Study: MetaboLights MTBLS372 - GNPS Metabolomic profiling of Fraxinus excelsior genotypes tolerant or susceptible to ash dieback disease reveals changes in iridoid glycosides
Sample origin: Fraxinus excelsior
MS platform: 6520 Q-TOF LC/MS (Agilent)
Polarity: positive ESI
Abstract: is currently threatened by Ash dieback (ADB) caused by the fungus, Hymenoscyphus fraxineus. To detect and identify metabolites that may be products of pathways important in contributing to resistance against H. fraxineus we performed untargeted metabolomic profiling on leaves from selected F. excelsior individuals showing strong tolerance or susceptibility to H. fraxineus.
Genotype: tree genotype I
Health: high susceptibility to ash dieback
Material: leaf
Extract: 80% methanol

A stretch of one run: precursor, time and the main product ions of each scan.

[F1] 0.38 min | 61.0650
strong (>30%): 40.4929 41.0394 43.0537
medium (5-30%): 40.0421 40.5241 41.1499 41.8447 42.0304 43.0857 44.0116 44.1716 45.0364 45.1546 50.7535

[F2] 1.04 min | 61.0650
strong (>30%): 40.4927 43.0543 49.0019
medium (5-30%): 40.5287 41.0397 43.1142 43.7532 44.0166 47.0139 53.9565

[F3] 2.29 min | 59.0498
strong (>30%): 59.0506
medium (5-30%): 40.4952 41.0398 43.0546
weak (<5%): 44.0466 45.0568 57.0325

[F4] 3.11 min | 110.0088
strong (>30%): 49.0026
medium (5-30%): 43.0176 56.9652 61.0075 66.0192 68.9832 70.0333
weak (<5%): 42.9840 49.0640 50.9990 56.0203 69.9867 84.9596 110.0078

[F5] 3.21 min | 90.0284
strong (>30%): 49.0031 53.0198
medium (5-30%): 40.9938 49.9899 70.0337 84.9585
weak (<5%): 41.0543 50.9965 53.0842 56.0227 58.9561 59.0511 61.0074 81.9327

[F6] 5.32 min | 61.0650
strong (>30%): 40.4939 43.0562
medium (5-30%): 41.0417
weak (<5%): 42.5271 43.3280 45.0215

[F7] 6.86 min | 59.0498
strong (>30%): 59.0501
medium (5-30%): 40.4948 41.0383
weak (<5%): 42.0324 43.0193

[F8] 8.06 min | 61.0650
strong (>30%): 40.4935 43.0534 48.9992
medium (5-30%): 40.5508 41.0328 41.3397 43.1046 44.0535 44.0932 50.4384

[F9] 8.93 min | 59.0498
strong (>30%): 59.0502
medium (5-30%): 41.0397
weak (<5%): 41.0764 42.0317

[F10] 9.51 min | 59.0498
strong (>30%): 59.0502
medium (5-30%): 40.4944 41.0402
weak (<5%): 41.0677 41.0943 42.0303 43.0192 43.0508

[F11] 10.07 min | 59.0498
strong (>30%): 59.0498
medium (5-30%): 40.4949 41.0386
weak (<5%): 40.9981 43.0222

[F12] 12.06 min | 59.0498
strong (>30%): 59.0496
medium (5-30%): 40.4944 41.0393
weak (<5%): 40.9998 41.0971 42.0336 44.0220 55.5650 56.9614

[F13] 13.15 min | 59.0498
strong (>30%): 59.0496
medium (5-30%): 40.4950 41.0388 43.0170
weak (<5%): 41.1127 41.1701 42.0358 43.0564 44.0101

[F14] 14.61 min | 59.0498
strong (>30%): 59.0500
medium (5-30%): 40.4961 41.0392 43.0534
weak (<5%): 40.9389 42.0322 43.0186 44.0265

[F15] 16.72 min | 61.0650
strong (>30%): 40.4947 41.0363 43.0536 53.0153
medium (5-30%): 41.0887 42.9854 43.0168 49.8669

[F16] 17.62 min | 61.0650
strong (>30%): 40.4950 47.0114
medium (5-30%): 40.3400 40.5245 40.8783 41.0126 41.0413 42.4863 43.0503 44.0124 47.0684

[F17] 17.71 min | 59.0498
strong (>30%): 59.0501
medium (5-30%): 40.4935 41.0370 43.0183
weak (<5%): 41.0141 41.0939 42.0349 43.0521

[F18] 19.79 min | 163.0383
strong (>30%): 89.0344 117.0269 135.0411 145.0216 163.0344
medium (5-30%): 55.0527 77.0352 84.9546 89.0837 107.0487 118.0288 131.0435 136.0417
weak (<5%): 114.8783

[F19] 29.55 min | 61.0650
strong (>30%): 40.4957 41.0384 43.0528
medium (5-30%): 40.5218 40.5470 41.0914 41.3420 41.8845 41.9020 42.2339 42.4898 43.1540 43.2837 47.7013

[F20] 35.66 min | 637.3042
strong (>30%): 581.3574
medium (5-30%): 475.2824 489.2958 525.1830 533.3244 547.3376 548.3334 581.2394 582.2407 582.3598 621.3920
weak (<5%): 599.4191 622.4012 637.3026

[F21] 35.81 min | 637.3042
strong (>30%): 581.3569
medium (5-30%): 475.2791 489.2981 525.1777 533.3194 547.3365 548.3342 581.2419 582.2488 582.3594 637.2984
weak (<5%): 441.2605 599.4265 621.3853

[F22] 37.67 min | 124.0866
strong (>30%): 42.0353 124.0858
weak (<5%): 43.0327 64.9245 95.0556 121.8577
